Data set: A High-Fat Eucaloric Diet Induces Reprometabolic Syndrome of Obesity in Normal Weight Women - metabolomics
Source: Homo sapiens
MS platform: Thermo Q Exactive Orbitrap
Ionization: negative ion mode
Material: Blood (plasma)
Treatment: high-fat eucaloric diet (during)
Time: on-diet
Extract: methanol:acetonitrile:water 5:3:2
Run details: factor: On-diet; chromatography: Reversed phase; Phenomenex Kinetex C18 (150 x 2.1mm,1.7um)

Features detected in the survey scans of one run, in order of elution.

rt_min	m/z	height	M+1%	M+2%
2.41	232.084	1.5e5	-	-
2.41	217.073	1.4e5	-	-
2.41	232.120	1.3e5	-	-
2.41	205.109	1.1e5	-	-
2.41	139.061	1.1e5	-	-
2.41	281.116	1.1e5	-	-
2.41	135.970	1.0e5	-	-
2.41	344.138	1.0e5	-	-
2.41	285.111	9.6e4	-	-
2.41	277.096	8.7e4	-	-
2.41	308.127	8.1e4	-	-
2.41	116.034	7.1e4	-	-
2.44	106.069	1.1e5	-	-
2.45	230.105	3.2e5	-	-
2.45	180.077	2.7e5	-	-
2.45	195.067	2.3e5	-	-
2.45	250.085	2.2e5	-	-
2.45	219.088	2.1e5	-	-
2.45	162.086	2.0e5	-	-
2.45	282.111	2.0e5	-	-
2.45	226.073	1.8e5	-	-
2.45	199.062	1.8e5	-	-
2.45	172.051	1.7e5	-	-
2.45	235.074	1.6e5	-	-
2.45	299.202	1.6e5	-	-
2.45	245.116	1.6e5	-	-
2.45	290.116	1.5e5	-	-
2.45	258.100	1.5e5	-	-
2.45	224.069	1.4e5	-	-
2.45	265.096	1.3e5	-	-
2.45	256.095	1.3e5	-	-
2.45	154.040	1.3e5	-	-
2.45	320.138	1.2e5	-	-
2.45	206.068	1.2e5	-	-
2.45	141.066	1.2e5	-	-
2.45	205.966	1.1e5	-	-
2.45	304.132	1.1e5	-	-
2.45	206.104	9.7e4	-	-
2.45	463.344	9.7e4	-	-
2.45	136.014	9.6e4	-	-
2.45	190.081	9.6e4	-	-
2.45	186.041	9.3e4	-	-
2.45	163.070	8.6e4	-	-
2.45	189.041	8.3e4	-	-
2.45	234.099	8.3e4	-	-
2.45	312.172	7.7e4	-	-
2.45	780.520	1.2e5	-	-
2.45	139.070	9.9e4	-	-
2.45	306.122	9.2e4	-	-
2.46	170.072	2.8e5	-	-
2.46	151.061	2.7e5	-	-
2.46	112.039	1.1e5	-	-
2.46	271.132	9.3e4	-	-
2.46	111.038	8.9e4	-	-
2.46	527.201	8.3e4	-	-
2.46	123.066	2.9e5	-	-
2.46	244.084	1.5e5	-	-
2.46	223.028	1.2e5	-	-
2.46	446.242	1.1e5	-	-
2.47	93.044	2.5e5	-	-
2.47	135.075	1.2e5	-	-
2.47	108.032	9.0e4	-	-
2.47	179.057	2.9e5	-	-
2.47	192.077	1.8e5	-	-
2.47	228.108	1.1e5	-	-
2.47	129.054	1.0e5	-	-
2.47	168.077	9.7e4	-	-
2.48	445.239	3.0e5	-	-
2.48	301.218	2.4e5	-	-
2.48	111.055	2.1e5	-	-
2.48	396.349	1.3e5	-	-
2.48	126.066	9.7e4	-	-
2.48	117.027	7.4e4	-	-
2.48	444.245	2.6e5	-	-
2.48	347.263	9.3e4	-	-
2.49	94.028	1.6e5	-	-
2.49	211.099	1.4e5	-	-
2.49	273.111	1.4e5	-	-
2.49	308.127	1.0e5	-	-
2.49	308.138	7.4e4	-	-
2.50	280.132	2.5e5	-	-
2.50	246.100	1.6e5	-	-
2.50	259.095	1.4e5	-	-
2.50	471.264	2.7e5	-	-
2.50	377.274	2.2e5	-	-
2.50	513.238	2.1e5	-	-
2.50	240.108	1.2e5	-	-
2.50	492.282	1.1e5	-	-
2.50	786.509	1.1e5	-	-
2.50	230.068	1.1e5	-	-
2.50	238.093	1.0e5	-	-
2.50	271.095	1.0e5	-	-
2.50	312.172	9.7e4	-	-
2.50	507.191	9.7e4	-	-
2.50	224.069	9.5e4	-	-
2.50	521.391	9.1e4	-	-
2.50	331.143	8.9e4	-	-
2.50	168.056	8.8e4	-	-
2.50	184.915	8.5e4	-	-
2.50	509.261	8.2e4	-	-
2.50	701.595	8.1e4	-	-
2.50	321.122	6.9e4	-	-
2.51	166.061	2.3e5	-	-
2.51	164.065	1.5e5	-	-
2.51	527.254	1.2e5	-	-
2.51	593.374	1.2e5	-	-
2.51	389.336	1.1e5	-	-
2.51	132.899	7.8e4	-	-
2.52	292.132	2.1e5	-	-
2.52	526.203	2.0e5	-	-
2.52	192.088	1.4e5	-	-
2.52	113.071	1.3e5	-	-
2.52	323.138	1.2e5	-	-
2.52	271.132	1.1e5	-	-
2.52	281.116	1.1e5	-	-
2.52	253.104	1.0e5	-	-
2.52	334.154	9.7e4	-	-
2.52	72.992	9.3e4	-	-
2.52	441.359	9.0e4	-	-
2.52	186.041	7.9e4	-	-
2.52	465.359	1.1e5	-	-
2.52	437.328	8.4e4	-	-
2.52	121.003	7.4e4	-	-
2.53	607.513	1.3e5	-	-
2.53	793.551	6.9e4	-	-
2.54	375.269	1.3e5	-	-
2.54	171.102	1.2e5	-	-
2.54	73.028	7.7e4	-	-
2.54	260.116	6.8e4	-	-
2.55	239.202	1.3e5	-	-
2.55	443.317	7.8e4	-	-
2.56	389.284	8.0e4	-	-
2.56	361.279	7.6e4	-	-
2.56	115.075	8.1e4	-	-
2.56	221.104	7.3e4	-	-
2.57	346.154	1.1e5	-	-
2.57	232.120	8.7e4	-	-
2.57	216.125	7.3e4	-	-
2.57	481.303	9.4e4	-	-
2.58	126.066	1.1e5	-	-
2.58	407.283	9.5e4	-	-
2.58	115.039	1.1e5	-	-
2.58	84.019	8.5e4	-	-
2.59	140.045	3.0e5	-	-
2.59	222.078	2.5e5	-	-
2.59	110.043	2.3e5	-	-
2.59	145.059	2.1e5	-	-
2.59	154.061	1.8e5	-	-
2.59	137.071	1.7e5	-	-
2.59	598.371	1.7e5	-	-
2.59	178.073	1.4e5	-	-
2.59	189.097	1.3e5	-	-
2.59	124.058	1.2e5	-	-
2.59	375.319	1.2e5	-	-
2.59	136.070	1.1e5	-	-
2.59	212.069	1.1e5	-	-
2.59	299.259	1.1e5	-	-
2.59	285.111	1.0e5	-	-
2.59	211.081	1.0e5	-	-
2.59	113.071	1.0e5	-	-
2.59	108.046	9.7e4	-	-
2.59	238.093	9.5e4	-	-
2.59	127.014	9.3e4	-	-
2.59	189.041	8.8e4	-	-
2.59	108.032	7.6e4	-	-
2.59	280.096	7.3e4	-	-
2.59	231.100	2.1e5	-	-
2.59	253.085	1.3e5	-	-
2.59	417.341	1.3e5	-	-
2.59	186.086	1.3e5	-	-
2.59	209.058	1.1e5	-	-
2.59	149.035	8.3e4	-	-
2.59	212.077	7.7e4	-	-
2.59	521.391	7.5e4	-	-
2.59	612.386	7.3e4	-	-
2.60	176.065	1.1e5	-	-
2.60	128.024	9.5e4	-	-
2.60	96.044	8.4e4	-	-
2.60	612.332	8.3e4	-	-
2.60	206.076	8.1e4	-	-
2.60	101.023	7.4e4	-	-
2.60	206.104	7.4e4	-	-
2.61	367.262	1.7e5	-	-
2.61	793.551	7.7e4	-	-
2.62	329.289	1.2e5	-	-
2.62	221.104	1.1e5	-	-
2.62	168.077	1.0e5	-	-
2.62	203.068	9.2e4	-	-
2.62	101.034	7.4e4	-	-
2.63	207.105	8.1e4	-	-
2.63	100.003	7.6e4	-	-
2.63	611.330	1.8e5	-	-
2.63	273.208	1.3e5	-	-
2.63	106.046	9.5e4	-	-
2.63	115.075	9.0e4	-	-
2.63	72.008	8.0e4	-	-
2.63	347.263	7.9e4	-	-
2.63	282.148	7.3e4	-	-
2.64	534.355	1.1e5	-	-
2.64	750.544	7.4e4	-	-
